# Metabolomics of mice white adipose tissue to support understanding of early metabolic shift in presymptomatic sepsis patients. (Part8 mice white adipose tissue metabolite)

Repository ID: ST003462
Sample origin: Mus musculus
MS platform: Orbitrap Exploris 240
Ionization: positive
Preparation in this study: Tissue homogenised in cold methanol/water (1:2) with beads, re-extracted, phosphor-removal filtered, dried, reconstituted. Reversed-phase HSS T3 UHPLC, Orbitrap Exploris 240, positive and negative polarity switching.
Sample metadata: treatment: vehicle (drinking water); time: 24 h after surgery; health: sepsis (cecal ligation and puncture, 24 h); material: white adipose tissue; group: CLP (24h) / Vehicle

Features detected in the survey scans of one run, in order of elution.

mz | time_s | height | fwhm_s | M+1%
256.850 | 345 | 4.6e5 | 3 | -
345.250 | 345 | 3.7e5 | 3 | -
615.283 | 345 | 3.2e5 | 3 | -
357.747 | 345 | 2.8e5 | 3 | -
286.176 | 345 | 1.9e5 | 3 | -
494.265 | 346 | 1.0e6 | 3 | 47
558.325 | 346 | 6.9e5 | 3 | -
505.256 | 346 | 4.2e5 | 3 | -
799.659 | 346 | 4.1e5 | 3 | -
456.293 | 346 | 3.0e5 | 3 | -
300.170 | 346 | 2.7e5 | 3 | -
300.202 | 346 | 2.7e5 | 3 | -
528.995 | 347 | 6.3e5 | 3 | 71
799.859 | 347 | 4.1e5 | 3 | -
359.240 | 347 | 3.5e5 | 3 | -
800.060 | 347 | 2.9e5 | 4 | -
800.260 | 347 | 2.3e5 | 4 | -
304.187 | 347 | 2.1e5 | 3 | -
344.193 | 347 | 1.9e5 | 3 | -
261.145 | 347 | 1.5e6 | 3 | 12
595.324 | 347 | 8.3e5 | 3 | 60
360.213 | 347 | 6.2e5 | 3 | -
423.224 | 347 | 5.9e5 | 3 | -
292.132 | 347 | 5.3e5 | 3 | -
499.984 | 347 | 5.2e5 | 3 | 69
382.197 | 347 | 4.5e5 | 3 | -
279.134 | 347 | 4.3e5 | 9 | -
450.750 | 347 | 3.9e5 | 3 | -
351.166 | 347 | 3.5e5 | 3 | -
400.225 | 347 | 2.8e5 | 3 | -
794.453 | 347 | 2.1e5 | 3 | -
314.115 | 347 | 1.9e5 | 3 | -
282.143 | 348 | 1.8e6 | 3 | -
90.055 | 348 | 1.6e6 | 3 | -
258.074 | 348 | 1.0e6 | 3 | -
184.097 | 348 | 8.5e5 | 3 | -
721.866 | 348 | 6.6e5 | 3 | 56
415.737 | 348 | 6.5e5 | 3 | -
288.192 | 348 | 6.0e5 | 5 | -
476.290 | 348 | 5.4e5 | 2 | -
352.187 | 348 | 4.6e5 | 3 | -
499.275 | 348 | 4.3e5 | 3 | -
269.159 | 348 | 4.1e5 | 5 | -
749.973 | 348 | 3.7e5 | 3 | -
493.148 | 348 | 3.7e5 | 3 | -
657.875 | 348 | 3.2e5 | 3 | -
290.171 | 348 | 3.1e5 | 3 | -
203.086 | 348 | 2.9e5 | 4 | -
392.204 | 348 | 2.8e5 | 3 | -
393.225 | 348 | 2.8e5 | 4 | -
320.128 | 348 | 2.4e5 | 3 | -
213.160 | 348 | 2.3e5 | 6 | -
598.307 | 348 | 2.3e5 | 3 | -
395.190 | 348 | 2.2e5 | 3 | -
478.216 | 348 | 2.1e5 | 4 | -
393.253 | 349 | 7.6e5 | 3 | 47
240.079 | 349 | 6.3e5 | 3 | -
333.156 | 349 | 5.2e5 | 3 | -
371.717 | 349 | 4.0e5 | 3 | -
474.238 | 349 | 3.7e5 | 3 | -
259.105 | 349 | 3.7e5 | 3 | -
591.300 | 349 | 3.3e5 | 3 | 49
401.240 | 349 | 3.2e5 | 3 | -
430.303 | 349 | 2.6e5 | 3 | -
362.235 | 349 | 2.4e5 | 3 | -
309.156 | 349 | 2.1e5 | 3 | -
517.275 | 349 | 1.5e6 | 3 | 59
459.256 | 349 | 7.2e5 | 3 | 55
136.076 | 349 | 7.0e5 | 3 | -
379.198 | 349 | 6.8e5 | 3 | -
354.152 | 349 | 6.7e5 | 3 | -
542.337 | 349 | 5.3e5 | 3 | 60
509.262 | 349 | 4.3e5 | 3 | -
350.173 | 349 | 4.0e5 | 3 | -
104.053 | 349 | 4.0e5 | 3 | -
137.060 | 349 | 3.4e5 | 3 | -
436.219 | 349 | 3.3e5 | 3 | -
271.109 | 349 | 2.6e5 | 2 | -
388.219 | 349 | 2.3e5 | 3 | -
265.122 | 350 | 1.3e6 | 3 | -
569.084 | 350 | 6.2e5 | 3 | 42
221.170 | 350 | 6.1e5 | 3 | -
206.139 | 350 | 5.2e5 | 3 | -
568.833 | 350 | 4.8e5 | 3 | 83
758.109 | 350 | 4.8e5 | 3 | 106
404.193 | 350 | 4.6e5 | 3 | -
430.277 | 350 | 4.3e5 | 3 | -
419.240 | 350 | 3.6e5 | 3 | -
272.202 | 350 | 3.2e5 | 3 | -
526.263 | 350 | 2.6e5 | 3 | -
143.118 | 350 | 8.3e5 | 3 | -
316.169 | 350 | 8.0e5 | 3 | -
652.855 | 350 | 5.3e5 | 3 | 45
297.144 | 350 | 5.2e5 | 3 | -
587.357 | 350 | 4.3e5 | 3 | 73
211.105 | 350 | 4.1e5 | 3 | -
657.357 | 350 | 4.1e5 | 3 | -
652.605 | 350 | 3.8e5 | 3 | 93
479.260 | 350 | 2.7e5 | 5 | -
575.351 | 350 | 2.7e5 | 3 | -
613.059 | 350 | 2.5e5 | 3 | -
402.271 | 350 | 2.5e5 | 2 | -
870.138 | 350 | 2.4e5 | 3 | -
324.155 | 350 | 2.4e5 | 3 | -
631.332 | 350 | 2.2e5 | 3 | -
171.113 | 350 | 2.1e5 | 4 | -
568.809 | 351 | 1.5e6 | 3 | 60
120.081 | 351 | 1.2e6 | 6 | -
247.129 | 351 | 7.7e5 | 3 | -
373.256 | 351 | 6.4e5 | 3 | -
300.155 | 351 | 5.8e5 | 3 | -
245.090 | 351 | 4.8e5 | 3 | -
559.284 | 351 | 3.8e5 | 3 | 27
472.301 | 351 | 3.7e5 | 3 | -
379.542 | 351 | 3.4e5 | 3 | -
423.235 | 351 | 2.5e5 | 3 | -
345.213 | 352 | 1.3e6 | 3 | -
157.133 | 352 | 1.3e6 | 3 | -
320.164 | 352 | 7.0e5 | 3 | -
185.128 | 352 | 6.5e5 | 3 | -
501.271 | 352 | 3.0e5 | 3 | 49
367.195 | 352 | 2.9e5 | 3 | -
416.287 | 352 | 2.8e5 | 3 | -
303.064 | 352 | 2.7e5 | 3 | -
299.190 | 352 | 2.1e5 | 3 | -
449.771 | 352 | 2.0e5 | 3 | -
104.071 | 352 | 1.9e5 | 3 | -
501.314 | 352 | 1.9e5 | 3 | -
443.777 | 352 | 1.9e5 | 3 | -
401.287 | 353 | 1.3e6 | 3 | 20
477.771 | 353 | 5.4e5 | 3 | -
145.086 | 353 | 4.8e5 | 3 | -
274.176 | 353 | 4.4e5 | 7 | -
773.908 | 353 | 2.5e5 | 2 | -
628.349 | 353 | 2.1e5 | 8 | -
407.214 | 353 | 1.9e5 | 3 | -
255.132 | 353 | 1.5e6 | 3 | 12
659.823 | 353 | 1.0e6 | 4 | 60
436.743 | 353 | 7.5e5 | 3 | 43
300.217 | 353 | 6.2e5 | 3 | -
502.299 | 353 | 5.2e5 | 3 | -
389.701 | 353 | 4.4e5 | 3 | 42
215.139 | 353 | 4.3e5 | 3 | -
438.756 | 353 | 3.3e5 | 3 | -
559.344 | 353 | 3.2e5 | 3 | -
644.351 | 353 | 2.8e5 | 3 | -
435.281 | 353 | 2.7e5 | 3 | -
187.144 | 353 | 2.6e5 | 3 | -
389.239 | 353 | 2.4e5 | 2 | -
730.096 | 353 | 2.2e5 | 3 | -
384.772 | 354 | 1.8e6 | 3 | 43
306.145 | 354 | 7.9e5 | 3 | -
447.210 | 354 | 5.7e5 | 3 | -
256.850 | 354 | 5.7e5 | 3 | -
359.229 | 354 | 5.0e5 | 3 | -
329.206 | 354 | 4.4e5 | 3 | -
556.346 | 354 | 4.3e5 | 3 | -
431.236 | 354 | 4.1e5 | 3 | -
312.192 | 354 | 3.7e5 | 3 | -
304.175 | 354 | 2.4e5 | 4 | -
409.735 | 354 | 2.0e5 | 3 | -
595.302 | 355 | 1.6e6 | 3 | 61
281.099 | 355 | 1.5e6 | 3 | -
792.049 | 355 | 8.2e5 | 3 | -
333.192 | 355 | 7.1e5 | 3 | 21
393.213 | 355 | 7.0e5 | 3 | -
792.450 | 355 | 6.4e5 | 3 | -
364.719 | 355 | 5.5e5 | 3 | -
528.788 | 355 | 5.2e5 | 3 | 48
455.262 | 355 | 5.0e5 | 3 | -
331.198 | 355 | 4.2e5 | 3 | -
792.650 | 355 | 4.0e5 | 3 | -
269.159 | 355 | 3.1e5 | 3 | -
338.201 | 355 | 3.1e5 | 3 | -
474.304 | 355 | 2.1e5 | 3 | -
370.706 | 355 | 2.0e5 | 3 | -
655.343 | 355 | 2.0e5 | 3 | -
792.249 | 355 | 1.1e6 | 3 | -
253.128 | 355 | 8.3e5 | 3 | -
660.376 | 355 | 8.3e5 | 3 | -
660.208 | 355 | 7.0e5 | 3 | 86
389.203 | 355 | 6.1e5 | 3 | -
531.272 | 355 | 4.7e5 | 3 | -
501.754 | 355 | 4.6e5 | 3 | 67
407.265 | 355 | 4.3e5 | 3 | -
651.073 | 355 | 4.3e5 | 3 | 112
320.124 | 355 | 3.7e5 | 3 | -
318.202 | 355 | 3.6e5 | 3 | -
660.042 | 355 | 3.4e5 | 3 | -
791.848 | 355 | 3.3e5 | 3 | 63
660.710 | 355 | 3.1e5 | 3 | -
489.267 | 355 | 2.9e5 | 3 | -
402.235 | 355 | 2.3e5 | 3 | -
322.714 | 355 | 2.2e5 | 3 | -
270.155 | 355 | 2.2e5 | 3 | -
422.240 | 356 | 1.3e6 | 3 | 45
308.197 | 356 | 9.7e5 | 3 | -
437.251 | 356 | 7.2e5 | 3 | 24
242.666 | 356 | 6.7e5 | 3 | -
304.187 | 356 | 3.9e5 | 4 | -
